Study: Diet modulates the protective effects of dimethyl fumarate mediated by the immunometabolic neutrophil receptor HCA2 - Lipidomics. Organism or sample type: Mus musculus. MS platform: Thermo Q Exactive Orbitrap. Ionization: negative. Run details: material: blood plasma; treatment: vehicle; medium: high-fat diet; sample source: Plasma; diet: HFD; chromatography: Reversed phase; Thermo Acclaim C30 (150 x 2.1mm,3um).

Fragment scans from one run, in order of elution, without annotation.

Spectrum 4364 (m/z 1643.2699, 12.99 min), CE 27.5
126.563 2, 141.693 3, 151.708 3, 152.937 3, 168.044 10, 214.900 3, 281.249 13, 292.955 3, 459.688 4, 795.640 100, 796.643 86, 988.519 5.

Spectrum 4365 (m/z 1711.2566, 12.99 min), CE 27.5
119.899 11, 159.223 16, 165.936 13, 166.868 14, 188.866 14, 194.813 18, 219.820 16, 249.921 18, 311.430 18, 320.325 17, 560.525 23, 795.639 100, 796.641 67, 1202.934 26.

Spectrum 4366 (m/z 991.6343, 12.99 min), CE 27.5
79.919 6, 91.973 48, 91.980 22, 112.987 100, 138.981 7, 178.205 9, 323.818 7, 384.250 8, 562.009 9, 664.394 8, 795.639 17.

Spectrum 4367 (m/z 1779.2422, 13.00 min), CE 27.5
176.161 33, 239.045 32, 244.687 31, 319.718 38, 342.734 36, 400.022 35, 513.622 45, 751.576 45, 795.643 100, 796.634 65.

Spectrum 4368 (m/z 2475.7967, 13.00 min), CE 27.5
232.703 40, 238.788 40, 281.249 100, 593.126 52, 665.924 70, 2225.677 67.

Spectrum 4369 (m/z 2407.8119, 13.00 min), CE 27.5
177.087 6, 183.949 9, 233.424 7, 281.249 100, 283.264 23, 304.062 9, 498.317 9, 627.749 10, 721.134 10, 772.589 35, 972.402 13, 1582.824 16, 1776.611 12.

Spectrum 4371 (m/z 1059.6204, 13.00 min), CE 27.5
91.975 94, 112.987 100, 137.917 14, 189.137 16, 213.879 15, 300.162 15, 438.960 18, 444.226 16, 460.850 17, 788.757 19, 826.466 23.

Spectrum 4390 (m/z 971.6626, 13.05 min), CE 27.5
91.976 100, 112.987 34, 113.025 26, 122.079 21, 288.821 23, 313.841 20, 529.023 23, 560.084 21, 596.781 21.

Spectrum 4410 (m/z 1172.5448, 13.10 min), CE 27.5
91.973 8, 91.978 15, 97.072 7, 102.074 6, 112.987 100, 180.974 17, 248.961 17.

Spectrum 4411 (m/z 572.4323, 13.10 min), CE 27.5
91.976 9, 426.664 3, 434.890 3, 572.432 100.

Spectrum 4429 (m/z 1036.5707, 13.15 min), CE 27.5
91.977 11, 112.987 100, 180.974 7, 346.413 3, 393.188 4, 808.963 4.

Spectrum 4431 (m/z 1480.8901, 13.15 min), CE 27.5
118.089 16, 158.047 20, 201.236 17, 218.068 17, 234.858 18, 262.092 22, 306.083 77, 526.151 23, 706.640 19, 933.265 20, 1173.797 35, 1213.350 23, 1480.896 100.

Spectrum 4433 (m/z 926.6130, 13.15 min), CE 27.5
91.974 54, 112.987 100, 146.878 13, 148.925 12, 227.008 13, 254.191 12, 526.548 15, 679.585 14.

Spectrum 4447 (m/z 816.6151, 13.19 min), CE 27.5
91.974 70, 241.774 22, 279.234 100, 457.489 17.

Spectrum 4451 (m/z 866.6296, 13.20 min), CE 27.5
91.973 54, 123.884 16, 217.824 16, 218.926 17, 281.244 30, 285.260 30, 315.041 17, 329.249 100, 494.364 21.

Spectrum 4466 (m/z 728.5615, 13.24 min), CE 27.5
91.975 2, 279.233 100, 448.318 3, 466.330 9, 728.559 3.

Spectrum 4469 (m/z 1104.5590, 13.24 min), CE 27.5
90.078 6, 91.975 35, 112.987 100, 160.810 7, 180.974 9, 231.037 7, 248.961 14, 363.963 8, 385.354 7, 404.345 7, 497.073 8, 535.802 8.

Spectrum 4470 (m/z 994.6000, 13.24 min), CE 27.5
91.972 13, 91.978 20, 112.987 100, 227.886 9, 332.667 10, 653.154 9, 656.008 10.

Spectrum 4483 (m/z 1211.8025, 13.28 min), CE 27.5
91.974 100, 127.130 22, 148.878 21, 163.804 24, 435.813 26, 589.831 26, 589.942 22, 878.845 26.

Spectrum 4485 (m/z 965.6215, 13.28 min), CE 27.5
75.070 5, 91.974 26, 98.059 5, 112.987 100, 149.012 5, 276.735 6, 285.807 6, 323.663 5, 550.987 7, 609.564 7, 769.624 16, 945.579 6.

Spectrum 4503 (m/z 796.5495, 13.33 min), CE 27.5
91.975 14, 168.044 4, 279.233 100, 466.328 4, 562.610 4, 728.562 5.

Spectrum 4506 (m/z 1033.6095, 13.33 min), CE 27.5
91.973 26, 93.076 7, 112.987 100, 188.845 7, 238.145 6, 326.973 8, 386.201 8, 525.284 8, 529.501 9.

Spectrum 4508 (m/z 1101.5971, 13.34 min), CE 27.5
91.976 61, 112.987 100, 114.057 10, 120.879 10, 180.975 12, 415.419 11, 450.851 11, 545.235 11, 631.913 12, 1083.298 11.

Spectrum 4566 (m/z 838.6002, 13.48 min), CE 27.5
91.972 12, 91.979 12, 124.161 4, 232.952 5, 328.996 5, 331.264 100, 405.280 5, 522.365 5, 524.334 7, 582.739 5, 712.267 6, 734.914 6, 838.594 6.

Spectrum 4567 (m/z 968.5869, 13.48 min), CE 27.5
91.974 46, 112.987 100, 119.864 10, 136.866 14, 168.871 10, 310.336 11, 354.922 13, 608.498 12, 702.052 12.

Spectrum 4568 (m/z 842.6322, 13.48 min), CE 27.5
91.977 100, 150.189 20, 159.797 19, 159.906 20, 185.951 21, 256.844 20, 275.994 22, 305.250 97.

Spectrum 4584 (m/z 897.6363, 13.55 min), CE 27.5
89.025 32, 91.973 70, 112.987 100, 273.031 20, 316.036 19, 893.460 25.

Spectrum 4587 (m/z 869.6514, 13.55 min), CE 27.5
61.988 100, 91.977 50, 208.028 13, 359.296 13, 360.299 19, 395.179 13, 409.737 14, 411.097 13, 422.911 15, 443.405 16, 516.360 14.

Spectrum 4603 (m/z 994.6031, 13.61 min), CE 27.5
91.972 19, 91.979 11, 112.987 100, 130.029 5, 213.108 7, 262.969 7, 746.627 7.

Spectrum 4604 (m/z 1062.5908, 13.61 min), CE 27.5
91.973 23, 112.987 100, 180.974 13, 199.901 6, 279.091 7, 296.077 7, 343.651 7, 791.271 11.

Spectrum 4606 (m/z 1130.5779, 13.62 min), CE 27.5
87.884 8, 91.976 36, 112.987 100, 180.975 11, 721.773 10, 918.062 10.

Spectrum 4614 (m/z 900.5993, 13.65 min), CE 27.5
84.888 14, 91.977 55, 112.987 100, 200.139 17, 303.234 17, 326.162 16, 363.898 19.

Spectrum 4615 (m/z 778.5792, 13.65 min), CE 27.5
73.890 8, 91.975 31, 285.258 25, 329.249 100, 466.331 20, 493.208 9, 535.530 11.

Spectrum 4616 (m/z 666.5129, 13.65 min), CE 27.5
78.959 24, 91.973 24, 152.997 39, 241.218 100, 245.113 9, 251.162 10, 288.293 27, 370.129 12, 377.207 16, 394.042 10, 395.222 15, 466.327 12, 544.024 11.

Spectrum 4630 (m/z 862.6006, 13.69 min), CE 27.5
73.033 30, 91.978 100, 128.930 36, 185.103 34, 265.038 37, 283.243 43, 303.233 80, 327.234 98, 444.793 36, 704.865 42, 819.084 40.

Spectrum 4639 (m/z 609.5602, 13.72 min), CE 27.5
91.975 100, 114.952 22, 236.299 21, 247.068 21, 272.014 24, 295.327 20, 313.228 24, 321.285 21, 349.841 24, 398.396 21, 405.435 23.

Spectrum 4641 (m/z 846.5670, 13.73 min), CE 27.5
77.052 10, 79.042 10, 91.972 26, 91.979 17, 153.057 12, 164.079 10, 211.242 9, 267.802 10, 281.249 51, 285.259 19, 297.281 18, 329.248 100, 330.859 10, 337.724 10, 466.330 25.

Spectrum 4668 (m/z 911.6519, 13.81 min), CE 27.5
91.974 28, 112.987 100, 225.141 6, 295.251 8, 394.414 7, 462.816 7, 657.623 9, 673.269 9, 783.637 13.

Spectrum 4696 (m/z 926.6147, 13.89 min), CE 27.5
87.063 16, 91.972 27, 91.978 44, 112.987 100, 404.042 15, 516.983 15, 712.543 19, 794.692 19.

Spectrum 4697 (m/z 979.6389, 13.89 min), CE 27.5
91.973 80, 91.980 25, 112.987 100, 551.521 14, 658.130 14, 750.784 18, 783.644 17.

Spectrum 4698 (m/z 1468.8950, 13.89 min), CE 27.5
101.026 12, 109.031 2, 113.026 8, 116.037 9, 119.037 4, 142.053 4, 143.036 3, 153.021 2, 154.053 5, 158.047 22, 161.047 6, 170.048 4, 179.057 2, 186.043 5, 202.074 4, 218.068 7, 220.083 3, 262.094 8, 304.106 4, 306.083 100, 634.616 10, 659.793 2, 796.674 5, 958.722 16, 1161.797 26, 1257.757 2, 1424.917 4, 1468.889 90.

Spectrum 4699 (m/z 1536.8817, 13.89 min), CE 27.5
158.048 17, 163.218 10, 167.474 9, 188.715 9, 227.084 11, 306.083 60, 328.066 34, 455.571 10, 835.773 10, 1161.806 28, 1468.892 100.

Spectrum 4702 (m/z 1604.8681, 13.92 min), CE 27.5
225.446 21, 265.642 17, 306.083 71, 328.062 41, 595.815 20, 1161.789 33, 1468.883 100.

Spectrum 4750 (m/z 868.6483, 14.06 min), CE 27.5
91.977 24, 113.885 7, 150.849 8, 196.898 7, 232.145 6, 331.265 100, 387.777 7, 403.326 8, 494.364 11.

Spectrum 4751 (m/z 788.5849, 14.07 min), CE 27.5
64.056 6, 91.976 27, 98.961 7, 224.139 7, 276.761 7, 281.248 100, 339.753 8.

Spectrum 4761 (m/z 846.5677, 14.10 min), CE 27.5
91.974 26, 91.979 14, 140.013 8, 148.910 8, 281.249 75, 283.264 9, 295.265 34, 297.279 22, 309.963 8, 331.264 100, 369.891 7, 407.883 7, 456.921 8, 464.316 9, 549.198 7, 624.173 7, 732.744 9, 786.617 12.

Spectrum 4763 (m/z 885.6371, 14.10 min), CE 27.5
91.975 54, 112.987 100, 154.095 11, 162.045 11, 282.802 13, 334.284 17, 471.851 12, 757.616 16.

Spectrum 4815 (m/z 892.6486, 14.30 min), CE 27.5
90.024 22, 91.977 100, 303.233 62, 327.233 66, 522.390 39, 551.475 30.

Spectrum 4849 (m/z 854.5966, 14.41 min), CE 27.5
91.972 25, 91.978 39, 195.083 15, 224.186 13, 225.270 11, 283.264 40, 303.234 100, 326.847 13, 339.788 12, 510.586 13.

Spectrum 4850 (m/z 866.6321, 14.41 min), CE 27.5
91.972 15, 91.978 11, 122.948 7, 303.233 100, 520.380 18.

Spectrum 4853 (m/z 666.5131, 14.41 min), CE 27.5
73.049 8, 78.960 18, 91.972 9, 91.977 14, 152.997 40, 186.828 7, 241.218 100, 245.949 8, 288.293 36, 377.214 11.
